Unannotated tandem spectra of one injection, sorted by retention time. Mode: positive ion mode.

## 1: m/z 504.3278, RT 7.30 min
m/z | RelativeIntensity
98.0578 | 80.3
184.8947 | 90.2
189.0942 | 83.6
217.1050 | 86.9
236.1267 | 77.1
332.1910 | 77.1
333.1940 | 86.9
340.0739 | 95.1
414.8326 | 86.9
501.3812 | 100.0

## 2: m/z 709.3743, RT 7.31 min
m/z | RelativeIntensity
121.0656 | 60.0
185.8865 | 58.7
245.1076 | 55.0
346.7943 | 100.0
347.1131 | 66.3
353.1501 | 57.5
355.1277 | 57.5
553.3881 | 53.8
707.4426 | 55.0
707.4833 | 57.5

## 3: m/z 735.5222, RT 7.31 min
m/z | RelativeIntensity
133.9855 | 15.7
158.9693 | 15.1
161.0958 | 15.7
184.8949 | 14.4
210.0921 | 14.7
218.9126 | 15.1
226.9509 | 14.7
463.2498 | 15.7
681.2307 | 17.1
735.5280 | 100.0

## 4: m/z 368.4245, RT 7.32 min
m/z | RelativeIntensity
113.0708 | 100.0
121.0942 | 77.5
142.9499 | 77.5
143.0856 | 65.3
178.8902 | 65.3
184.9869 | 67.3
268.9767 | 77.5
275.9844 | 89.8
281.0665 | 100.0
325.3357 | 89.8

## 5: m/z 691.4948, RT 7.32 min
m/z | RelativeIntensity
202.8624 | 11.5
238.9953 | 10.8
284.8766 | 10.5
313.1773 | 10.8
429.3324 | 10.8
437.6909 | 11.2
497.0843 | 10.0
551.4988 | 11.2
601.6100 | 11.0
691.4943 | 100.0

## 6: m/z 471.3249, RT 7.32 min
m/z | RelativeIntensity
102.9643 | 23.6
172.1141 | 23.6
184.8873 | 32.6
194.9385 | 30.6
366.0239 | 32.6
368.3771 | 34.0
369.2333 | 22.2
387.0161 | 28.5
423.1277 | 22.2
471.3279 | 100.0

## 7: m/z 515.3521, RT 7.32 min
m/z | RelativeIntensity
139.0785 | 81.3
184.8868 | 70.3
224.8807 | 56.2
226.1330 | 64.0
227.0828 | 100.0
268.3014 | 73.4
286.9666 | 62.5
340.9742 | 68.7
496.2992 | 82.8
513.4244 | 62.5

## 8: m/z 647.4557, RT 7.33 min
m/z | RelativeIntensity
128.9514 | 52.6
136.1135 | 60.3
337.0859 | 51.3
347.1024 | 66.6
347.1993 | 66.6
429.3076 | 56.4
440.9657 | 53.8
446.7229 | 60.3
514.1576 | 56.4
647.4487 | 100.0

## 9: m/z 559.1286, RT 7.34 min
m/z | RelativeIntensity
152.8090 | 40.9
281.2999 | 28.5
283.2594 | 30.7
313.1347 | 30.7
396.4660 | 33.6
414.2288 | 32.8
483.4708 | 32.1
543.3721 | 38.0
557.3328 | 37.2
559.1315 | 100.0

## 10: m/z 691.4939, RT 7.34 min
m/z | RelativeIntensity
139.0690 | 15.3
184.8893 | 30.0
259.9141 | 15.6
269.8683 | 16.3
311.3200 | 17.6
313.1768 | 15.6
554.4094 | 23.3
603.3877 | 14.7
629.4271 | 15.6
691.4948 | 100.0

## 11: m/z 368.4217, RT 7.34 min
m/z | RelativeIntensity
144.1421 | 23.1
159.1223 | 20.8
185.1167 | 25.5
227.1606 | 26.0
244.0586 | 21.7
282.0414 | 21.2
300.7766 | 17.0
323.1313 | 18.9
362.1346 | 17.5
368.4221 | 100.0

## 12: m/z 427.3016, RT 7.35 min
m/z | RelativeIntensity
131.9611 | 42.1
158.9666 | 44.2
162.9385 | 41.1
227.2086 | 40.0
279.1608 | 54.7
311.2848 | 41.1
312.3322 | 52.6
327.1508 | 52.6
425.2834 | 49.5
427.3024 | 100.0

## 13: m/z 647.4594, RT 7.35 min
m/z | RelativeIntensity
168.0568 | 10.7
291.1366 | 10.3
361.8961 | 9.8
412.2180 | 12.5
441.3122 | 8.9
561.3990 | 10.3
644.8207 | 10.7
645.3919 | 9.8
645.5942 | 10.5
647.4664 | 100.0

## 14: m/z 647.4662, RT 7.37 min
m/z | RelativeIntensity
119.0851 | 8.1
154.1898 | 12.8
174.9375 | 7.5
241.1814 | 8.8
347.1794 | 7.7
372.1565 | 8.4
410.6593 | 9.9
561.4089 | 12.6
562.3903 | 8.1
647.4684 | 100.0

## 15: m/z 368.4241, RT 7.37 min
m/z | RelativeIntensity
147.0696 | 15.1
240.0175 | 9.0
282.2819 | 18.7
285.0206 | 10.1
285.9824 | 9.7
300.0144 | 14.4
324.3271 | 15.5
336.2088 | 10.4
341.1573 | 11.2
368.4238 | 100.0

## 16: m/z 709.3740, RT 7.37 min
m/z | RelativeIntensity
202.8676 | 50.5
221.9766 | 49.5
244.9174 | 41.9
258.8881 | 47.6
371.1742 | 39.0
400.8091 | 44.8
553.2941 | 42.8
705.4651 | 52.4
706.4716 | 100.0
707.4848 | 40.9

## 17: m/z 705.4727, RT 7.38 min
m/z | RelativeIntensity
173.0786 | 17.5
197.9733 | 20.7
226.9534 | 38.6
311.1091 | 23.6
362.8847 | 20.3
401.1718 | 19.9
420.7964 | 17.5
430.9580 | 17.9
565.3110 | 19.1
705.4730 | 100.0

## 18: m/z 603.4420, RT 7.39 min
m/z | RelativeIntensity
129.9795 | 11.9
195.0690 | 14.0
228.1414 | 12.1
301.0223 | 13.0
366.2467 | 13.0
490.4940 | 12.4
542.3425 | 17.9
562.3673 | 11.9
567.3010 | 12.1
603.4417 | 100.0

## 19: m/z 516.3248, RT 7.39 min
m/z | RelativeIntensity
124.1177 | 38.8
172.9951 | 39.7
202.1244 | 77.7
230.1177 | 70.3
248.1271 | 62.8
249.1345 | 38.0
345.2025 | 43.0
405.4893 | 38.8
450.2970 | 40.5
516.3260 | 100.0

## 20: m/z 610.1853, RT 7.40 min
m/z | RelativeIntensity
127.0485 | 50.5
239.0906 | 47.4
283.2762 | 60.0
286.0110 | 65.3
355.0693 | 61.0
356.0688 | 100.0
379.2205 | 49.5
419.9988 | 53.7
606.9131 | 49.5
607.4085 | 47.4

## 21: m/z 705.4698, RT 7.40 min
m/z | RelativeIntensity
124.8506 | 38.0
158.9650 | 58.3
203.0550 | 48.1
265.9590 | 37.0
271.1450 | 40.7
344.7847 | 39.8
363.1544 | 42.6
434.2661 | 41.7
592.3893 | 38.9
705.4745 | 100.0

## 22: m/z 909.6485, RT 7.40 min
m/z | RelativeIntensity
226.9506 | 25.8
228.9520 | 29.6
244.2640 | 31.2
283.2629 | 43.0
362.9212 | 31.2
393.2034 | 28.5
488.3233 | 30.1
859.7925 | 29.6
909.6482 | 100.0
909.6589 | 84.4

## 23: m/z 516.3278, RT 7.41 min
m/z | RelativeIntensity
158.9669 | 65.3
175.1089 | 100.0
248.1356 | 63.1
266.1433 | 71.6
301.1417 | 72.6
313.1986 | 63.1
344.1899 | 63.1
404.2043 | 76.9
456.3123 | 65.3
516.3347 | 84.2

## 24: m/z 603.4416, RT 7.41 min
m/z | RelativeIntensity
143.0713 | 27.1
184.8895 | 31.9
274.1458 | 20.1
292.1585 | 19.7
358.2746 | 20.5
453.8056 | 20.1
506.3797 | 26.2
523.3510 | 21.4
600.3834 | 22.3
603.4367 | 100.0

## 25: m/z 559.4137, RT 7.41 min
m/z | RelativeIntensity
110.0667 | 8.5
119.0789 | 9.6
142.9380 | 10.0
173.0633 | 9.8
227.9565 | 10.6
269.1041 | 8.3
277.8857 | 8.5
455.3545 | 9.2
556.9390 | 10.0
559.4203 | 100.0

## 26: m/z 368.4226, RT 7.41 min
m/z | RelativeIntensity
122.0049 | 9.7
164.1172 | 9.0
174.9853 | 11.4
184.8895 | 9.7
208.8564 | 16.4
220.8754 | 13.7
325.3681 | 14.7
336.1657 | 10.7
355.2746 | 9.4
368.4248 | 100.0

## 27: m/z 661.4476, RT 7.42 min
m/z | RelativeIntensity
188.1241 | 27.1
252.9948 | 21.9
259.1097 | 20.3
383.1340 | 15.1
411.0758 | 16.3
446.3235 | 14.7
463.1000 | 16.3
616.4634 | 15.1
635.4101 | 19.9
661.4534 | 100.0

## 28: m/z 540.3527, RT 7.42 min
m/z | RelativeIntensity
97.0946 | 37.5
129.9932 | 39.4
181.9567 | 38.5
207.0625 | 37.5
247.1031 | 41.4
253.1880 | 54.8
347.3065 | 42.3
370.3357 | 43.3
538.3911 | 39.4
540.3505 | 100.0

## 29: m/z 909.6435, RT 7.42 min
m/z | RelativeIntensity
158.9643 | 28.2
184.8868 | 24.1
226.9536 | 60.5
265.9723 | 37.9
367.1867 | 22.6
484.7677 | 21.5
500.1377 | 22.0
516.3444 | 23.1
640.8149 | 21.5
909.6553 | 100.0

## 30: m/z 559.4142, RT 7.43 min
m/z | RelativeIntensity
104.8918 | 12.2
122.0970 | 9.4
211.0882 | 10.0
228.1394 | 10.9
252.8835 | 13.6
333.9500 | 8.5
426.2319 | 9.8
473.3519 | 12.4
479.1476 | 10.0
559.4144 | 100.0

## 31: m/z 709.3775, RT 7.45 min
m/z | RelativeIntensity
123.1240 | 78.1
150.0096 | 84.4
284.8191 | 65.6
296.1487 | 68.8
436.3129 | 65.6
437.1972 | 79.7
558.4185 | 89.1
637.5629 | 100.0
673.2479 | 84.4
707.4758 | 79.7

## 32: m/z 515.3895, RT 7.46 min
m/z | RelativeIntensity
135.0888 | 9.8
162.0226 | 10.2
202.1313 | 9.8
239.2397 | 9.4
257.2524 | 11.6
352.2790 | 11.6
431.2184 | 9.1
459.7429 | 10.6
512.4071 | 9.6
515.3894 | 100.0

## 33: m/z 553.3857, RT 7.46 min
m/z | RelativeIntensity
162.0935 | 52.0
200.7894 | 33.6
218.1590 | 37.6
230.1218 | 36.0
275.1645 | 33.6
301.2072 | 100.0
313.1806 | 36.0
468.3436 | 36.8
550.6209 | 58.4
551.3684 | 42.4

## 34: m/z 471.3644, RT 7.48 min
m/z | RelativeIntensity
107.0802 | 10.9
116.0508 | 9.1
135.0034 | 11.5
171.0347 | 12.3
300.8670 | 8.7
301.2158 | 10.9
312.1143 | 8.1
375.7596 | 9.5
469.3957 | 9.3
471.3643 | 100.0

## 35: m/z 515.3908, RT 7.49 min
m/z | RelativeIntensity
98.0638 | 52.7
107.9677 | 41.7
148.9755 | 45.0
169.0957 | 50.5
172.8590 | 40.6
175.0378 | 41.7
224.8776 | 50.5
504.8621 | 41.7
513.4039 | 45.0
515.3911 | 100.0

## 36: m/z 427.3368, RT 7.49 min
m/z | RelativeIntensity
123.1197 | 12.5
156.9530 | 9.1
167.0779 | 10.2
179.1351 | 13.4
252.8712 | 13.9
311.2939 | 18.8
320.7887 | 10.2
412.1576 | 9.4
425.1975 | 13.9
427.3401 | 100.0

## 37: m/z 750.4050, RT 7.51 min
m/z | RelativeIntensity
653.3229 | 9.3
693.3483 | 27.1
694.3521 | 16.7
695.3488 | 16.2
696.3500 | 9.2
709.3815 | 100.0
710.3848 | 56.4
711.3796 | 51.6
712.3831 | 27.5
713.3897 | 5.8

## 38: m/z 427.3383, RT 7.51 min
m/z | RelativeIntensity
207.0795 | 12.8
212.8678 | 11.7
311.2916 | 17.5
311.3147 | 11.7
341.3053 | 13.1
359.3224 | 16.6
406.6686 | 14.0
424.5166 | 18.1
425.3043 | 11.7
427.3413 | 100.0

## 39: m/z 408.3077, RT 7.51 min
m/z | RelativeIntensity
123.0734 | 49.5
136.0833 | 44.7
164.1004 | 79.6
165.1053 | 57.3
178.1197 | 54.3
220.1718 | 45.6
250.1799 | 100.0
251.1808 | 47.6
297.2255 | 46.6
318.1420 | 44.7

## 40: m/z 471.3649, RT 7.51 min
m/z | RelativeIntensity
172.1155 | 42.4
184.8890 | 23.7
231.1377 | 20.3
232.0464 | 20.9
258.1269 | 23.7
287.9789 | 22.0
305.2466 | 19.8
454.1827 | 19.8
469.3181 | 22.6
471.3610 | 100.0

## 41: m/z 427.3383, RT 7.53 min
m/z | RelativeIntensity
140.0001 | 35.4
142.9569 | 43.4
184.8948 | 37.4
187.9056 | 43.4
226.9507 | 49.5
311.2896 | 100.0
314.8065 | 47.5
361.1545 | 46.5
410.4380 | 44.4
425.2919 | 40.4

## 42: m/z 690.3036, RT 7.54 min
m/z | RelativeIntensity
107.8540 | 11.1
122.0377 | 10.9
162.1142 | 17.6
165.0525 | 100.0
166.0567 | 13.5
171.0926 | 16.8
204.0725 | 23.4
216.9254 | 11.1
352.1614 | 30.5
353.1902 | 10.4

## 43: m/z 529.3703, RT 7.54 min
m/z | RelativeIntensity
128.9581 | 16.7
140.1461 | 21.2
158.9592 | 15.6
161.1170 | 22.3
194.1444 | 20.4
255.2377 | 15.6
354.1833 | 18.6
482.3701 | 20.1
527.8359 | 18.2
529.3732 | 100.0

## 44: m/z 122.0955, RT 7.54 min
m/z | RelativeIntensity
105.0550 | 59.1
106.0646 | 100.0
107.0741 | 44.1
108.0736 | 40.9
122.0923 | 52.7

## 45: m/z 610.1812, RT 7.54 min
m/z | RelativeIntensity
191.9956 | 50.9
223.0844 | 55.7
239.0931 | 64.2
265.0200 | 58.5
266.9953 | 48.1
299.0469 | 66.0
355.0754 | 100.0
356.0752 | 76.4
400.9836 | 50.9
576.8887 | 52.8

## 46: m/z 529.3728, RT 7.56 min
m/z | RelativeIntensity
140.1415 | 37.3
149.0242 | 42.7
158.9643 | 37.3
200.8659 | 40.9
269.8751 | 54.5
279.8533 | 40.9
313.1738 | 43.6
359.8548 | 43.6
411.3824 | 38.2
529.3677 | 100.0

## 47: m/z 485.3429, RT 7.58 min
m/z | RelativeIntensity
122.1016 | 13.2
128.9560 | 19.7
225.8788 | 14.6
236.0476 | 17.3
387.0672 | 14.9
441.3547 | 21.7
447.3375 | 10.8
449.2169 | 11.5
483.3534 | 12.5
485.3453 | 100.0

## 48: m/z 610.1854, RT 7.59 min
m/z | RelativeIntensity
135.0105 | 48.1
218.1418 | 49.0
226.9496 | 53.8
239.0917 | 100.0
240.0871 | 56.6
255.2285 | 50.0
267.0022 | 86.8
300.0772 | 46.2
355.0670 | 78.3
427.8533 | 50.0

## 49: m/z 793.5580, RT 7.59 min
m/z | RelativeIntensity
132.9876 | 19.0
226.9480 | 24.4
252.8640 | 19.0
371.1482 | 22.7
689.3747 | 23.1
710.3855 | 23.6
711.4079 | 43.4
767.1481 | 19.8
792.0100 | 20.7
793.5660 | 100.0

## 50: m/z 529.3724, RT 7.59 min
m/z | RelativeIntensity
123.1157 | 48.3
140.1392 | 49.4
159.1501 | 42.8
184.8861 | 100.0
287.1387 | 41.7
297.1331 | 41.7
316.8939 | 51.7
450.2722 | 42.8
482.3868 | 69.2
487.3963 | 52.7

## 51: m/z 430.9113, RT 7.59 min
m/z | RelativeIntensity
107.9678 | 29.2
158.9669 | 43.1
184.8814 | 27.1
260.0910 | 32.6
309.2765 | 29.9
311.2962 | 93.8
311.7350 | 27.8
378.1752 | 31.9
428.2198 | 23.6
429.3152 | 100.0

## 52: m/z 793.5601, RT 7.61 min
m/z | RelativeIntensity
252.8899 | 19.2
369.8794 | 18.8
378.3099 | 18.8
488.1734 | 17.3
547.1085 | 20.0
567.2484 | 18.0
695.3751 | 18.4
712.3591 | 25.5
753.3551 | 23.5
793.5637 | 100.0

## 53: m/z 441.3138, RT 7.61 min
m/z | RelativeIntensity
162.9334 | 27.5
211.0416 | 30.4
250.8746 | 29.0
258.9683 | 27.5
309.2094 | 31.9
363.0782 | 44.2
371.1590 | 29.7
392.2328 | 31.2
439.5034 | 28.3
441.3114 | 100.0

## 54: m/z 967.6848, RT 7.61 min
m/z | RelativeIntensity
158.9615 | 52.8
184.8973 | 60.4
242.9466 | 46.2
264.9373 | 50.9
326.8016 | 41.5
327.2263 | 42.5
530.8624 | 51.9
779.7892 | 45.3
964.7360 | 49.0
967.6897 | 100.0

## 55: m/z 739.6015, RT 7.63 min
m/z | RelativeIntensity
107.9652 | 7.6
158.9666 | 11.6
324.1518 | 7.7
378.3295 | 8.5
381.2976 | 100.0
382.3025 | 33.6
383.2975 | 8.3
385.1737 | 9.4
385.2396 | 13.4
737.5078 | 15.6

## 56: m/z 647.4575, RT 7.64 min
m/z | RelativeIntensity
131.0937 | 17.4
183.0778 | 15.6
184.8872 | 15.6
235.0526 | 22.2
291.1185 | 42.4
292.1209 | 22.9
441.2914 | 28.5
443.3047 | 18.8
472.2588 | 16.3
647.4498 | 100.0

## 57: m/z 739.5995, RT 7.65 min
m/z | RelativeIntensity
95.0966 | 7.4
178.9567 | 7.4
181.0449 | 8.4
207.0652 | 8.6
304.9893 | 8.4
381.2972 | 100.0
382.3071 | 26.1
383.3050 | 9.7
385.2357 | 22.9
737.5040 | 19.7

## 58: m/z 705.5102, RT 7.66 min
m/z | RelativeIntensity
101.0586 | 18.6
155.0711 | 19.0
158.9567 | 20.3
268.1057 | 22.1
319.1012 | 19.0
322.2627 | 19.9
396.9817 | 19.9
500.3822 | 18.6
602.7576 | 21.6
705.5131 | 100.0

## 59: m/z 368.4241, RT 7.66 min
m/z | RelativeIntensity
97.0906 | 14.0
127.9025 | 15.8
177.0448 | 25.4
210.1295 | 15.8
272.0898 | 2.2
312.3782 | 11.0
321.1203 | 17.1
324.3240 | 16.7
368.4239 | 100.0

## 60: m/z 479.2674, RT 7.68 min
m/z | RelativeIntensity
108.1374 | 5.7
116.9318 | 6.6
279.7998 | 6.7
280.9830 | 4.8
293.9166 | 5.0
367.2013 | 4.9
414.2777 | 6.2
449.6596 | 8.0
477.2940 | 6.7
479.2677 | 100.0

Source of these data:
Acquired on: maXis
Study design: Spectral library of NIH Natural Product Library compounds, each acquired as a single pure compound at 10 µM in methanol by LC-MS/MS. There is no biological comparison; the runs serve as reference spectra.
Run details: material: natural product library compound MLS001146619; method: Bruker maXis qTOF, positive ESI, C18 reversed phase LC-MS/MS; run type: standard
Data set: NIH Natural Products Library
Accession: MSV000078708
